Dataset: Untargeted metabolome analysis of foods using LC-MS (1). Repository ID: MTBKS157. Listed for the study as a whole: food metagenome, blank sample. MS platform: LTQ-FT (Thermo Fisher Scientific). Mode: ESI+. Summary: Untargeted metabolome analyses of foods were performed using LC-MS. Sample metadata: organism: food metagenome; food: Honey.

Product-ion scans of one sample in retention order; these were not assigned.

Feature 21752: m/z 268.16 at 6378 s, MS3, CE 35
strong (>30%): 212.0802
weak (<5%): 162.0134

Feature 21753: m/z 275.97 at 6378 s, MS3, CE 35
strong (>30%): 257.8874 216.0110 173.8616
medium (5-30%): 228.1776 156.2105 131.7214

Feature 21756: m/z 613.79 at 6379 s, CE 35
strong (>30%): 584.4443 563.4289

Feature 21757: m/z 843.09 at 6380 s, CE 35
strong (>30%): 317.0822

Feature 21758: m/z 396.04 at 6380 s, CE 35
strong (>30%): 393.1357 387.0040 354.8152 340.3968 306.0426 276.1128
medium (5-30%): 355.7649 351.9818 335.9830 233.8697

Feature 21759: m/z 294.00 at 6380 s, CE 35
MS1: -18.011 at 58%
strong (>30%): 276.1042 234.1101
medium (5-30%): 240.2748 114.8986
weak (<5%): 258.1289 254.1411 210.1632

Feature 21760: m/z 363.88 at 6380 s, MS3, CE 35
strong (>30%): 319.8009 318.8129
medium (5-30%): 291.8284
weak (<5%): 273.9169

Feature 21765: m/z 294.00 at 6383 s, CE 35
strong (>30%): 276.0345
medium (5-30%): 236.8794 233.9557
weak (<5%): 265.9756 250.9613 215.9507 210.0105 142.1039 110.0030

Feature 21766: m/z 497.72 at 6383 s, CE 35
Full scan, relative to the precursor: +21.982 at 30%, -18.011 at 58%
strong (>30%): 474.3411 469.3133 453.8887 372.7672
medium (5-30%): 460.4392 412.9256

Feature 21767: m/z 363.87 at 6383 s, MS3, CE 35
strong (>30%): 319.8636 319.0042
medium (5-30%): 273.7673
weak (<5%): 291.9362

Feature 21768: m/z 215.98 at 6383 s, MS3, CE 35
strong (>30%): 198.0428 186.9661 185.9187 170.0134 157.9805
medium (5-30%): 141.8223

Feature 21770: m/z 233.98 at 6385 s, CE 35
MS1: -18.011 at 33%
strong (>30%): 215.9745
medium (5-30%): 203.9485 173.9715
weak (<5%): 179.7637

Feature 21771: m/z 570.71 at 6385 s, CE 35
strong (>30%): 541.3594 496.7957 480.6902 455.0888
medium (5-30%): 555.3203 481.7026

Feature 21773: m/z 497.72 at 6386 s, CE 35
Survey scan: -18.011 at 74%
strong (>30%): 474.9968 408.0760
medium (5-30%): 453.2488 446.9320

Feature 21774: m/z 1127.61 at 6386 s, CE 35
strong (>30%): 1072.1401 478.5078 320.9785

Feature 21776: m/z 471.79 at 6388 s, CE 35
strong (>30%): 457.9064 433.0607 427.4579 381.9610 373.1393
medium (5-30%): 430.1473

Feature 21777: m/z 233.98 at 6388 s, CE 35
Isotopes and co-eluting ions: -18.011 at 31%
strong (>30%): 215.9940
medium (5-30%): 203.8926 185.9904 173.9997
weak (<5%): 225.1921 146.0393

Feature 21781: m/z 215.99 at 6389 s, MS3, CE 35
strong (>30%): 197.9430 186.9309 186.1476 147.8240 139.9742
medium (5-30%): 187.8755 170.0562 168.7568

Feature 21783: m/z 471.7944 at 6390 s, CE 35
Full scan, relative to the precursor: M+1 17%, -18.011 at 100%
strong (>30%): 458.2343 456.8735 451.0194 438.0410
medium (5-30%): 453.8151 425.7560 397.2744

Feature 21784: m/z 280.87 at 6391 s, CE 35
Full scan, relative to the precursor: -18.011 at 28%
strong (>30%): 265.2454 263.0211 251.3152
medium (5-30%): 240.1045

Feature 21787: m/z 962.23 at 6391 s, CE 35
strong (>30%): 869.0936 749.2547 581.3484 302.6335

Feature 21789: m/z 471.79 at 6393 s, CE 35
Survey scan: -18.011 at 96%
strong (>30%): 453.7049 442.0752
medium (5-30%): 451.1837 431.8234 426.2003

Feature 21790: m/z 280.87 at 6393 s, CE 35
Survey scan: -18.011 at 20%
strong (>30%): 265.1136 262.9840 253.0464 243.0480
medium (5-30%): 265.7540 234.8375 198.8174

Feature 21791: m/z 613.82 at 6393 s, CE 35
strong (>30%): 523.5627

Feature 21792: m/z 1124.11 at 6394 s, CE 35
strong (>30%): 1050.5149 895.2266 385.8806

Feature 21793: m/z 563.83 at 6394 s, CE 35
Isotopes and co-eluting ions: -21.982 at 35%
strong (>30%): 544.8818 501.9500

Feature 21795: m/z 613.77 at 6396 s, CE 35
strong (>30%): 594.6935 588.4332 539.9717
medium (5-30%): 576.2101 523.6672

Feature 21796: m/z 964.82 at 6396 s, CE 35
strong (>30%): 941.6994

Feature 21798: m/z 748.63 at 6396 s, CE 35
strong (>30%): 702.3934

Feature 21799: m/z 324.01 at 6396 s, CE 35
strong (>30%): 268.0750
medium (5-30%): 319.0421 306.0759 288.2027 270.1954 233.9137

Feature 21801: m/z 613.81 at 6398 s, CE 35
strong (>30%): 587.7214 541.3349
medium (5-30%): 588.5254 568.9935 540.0005 523.6890 504.8868 495.3561 490.9727 468.3683 280.2855

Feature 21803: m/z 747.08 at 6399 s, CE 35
strong (>30%): 700.4519 347.7524

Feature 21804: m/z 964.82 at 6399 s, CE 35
strong (>30%): 920.6309

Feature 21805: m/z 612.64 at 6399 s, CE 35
strong (>30%): 565.9410 436.6677

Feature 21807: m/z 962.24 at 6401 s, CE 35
strong (>30%): 283.2175

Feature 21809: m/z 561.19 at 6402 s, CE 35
strong (>30%): 513.9784 502.9799

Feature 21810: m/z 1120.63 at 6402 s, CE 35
strong (>30%): 1042.3795 879.2040

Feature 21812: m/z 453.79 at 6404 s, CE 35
strong (>30%): 363.8460
medium (5-30%): 408.9286 379.8681
weak (<5%): 447.1242 432.7247 409.8526 365.0655 321.0695

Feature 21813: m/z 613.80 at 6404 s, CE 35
strong (>30%): 588.5234 576.7528

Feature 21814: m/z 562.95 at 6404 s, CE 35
strong (>30%): 562.6870

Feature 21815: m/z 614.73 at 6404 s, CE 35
strong (>30%): 577.3473 568.9148 553.0883 384.3555

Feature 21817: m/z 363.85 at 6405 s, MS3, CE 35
strong (>30%): 319.9211 318.9217
medium (5-30%): 273.9324
weak (<5%): 336.4320 291.6168 200.5064

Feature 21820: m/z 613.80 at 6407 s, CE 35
strong (>30%): 599.2139 593.4008 589.1469 514.2971 260.2476

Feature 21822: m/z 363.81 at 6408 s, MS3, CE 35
strong (>30%): 319.8686 318.9135
medium (5-30%): 291.8699 273.8118
weak (<5%): 337.5504 217.9355 131.8148

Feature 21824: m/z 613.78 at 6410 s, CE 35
strong (>30%): 545.5747 532.9125
medium (5-30%): 598.5946

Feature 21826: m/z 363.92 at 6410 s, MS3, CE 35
strong (>30%): 319.9264 318.7553
medium (5-30%): 291.9700 273.6037

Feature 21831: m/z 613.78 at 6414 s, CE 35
strong (>30%): 577.6124 524.0085

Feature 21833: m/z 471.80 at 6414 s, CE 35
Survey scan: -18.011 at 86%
strong (>30%): 457.3549 164.8154
medium (5-30%): 449.3440 443.0456

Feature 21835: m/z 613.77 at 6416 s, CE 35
strong (>30%): 484.7551 420.4940

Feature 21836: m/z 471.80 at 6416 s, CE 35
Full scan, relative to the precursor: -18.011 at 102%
strong (>30%): 457.1498

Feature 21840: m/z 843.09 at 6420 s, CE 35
strong (>30%): 365.2248

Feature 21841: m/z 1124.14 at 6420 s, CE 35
strong (>30%): 1093.1581
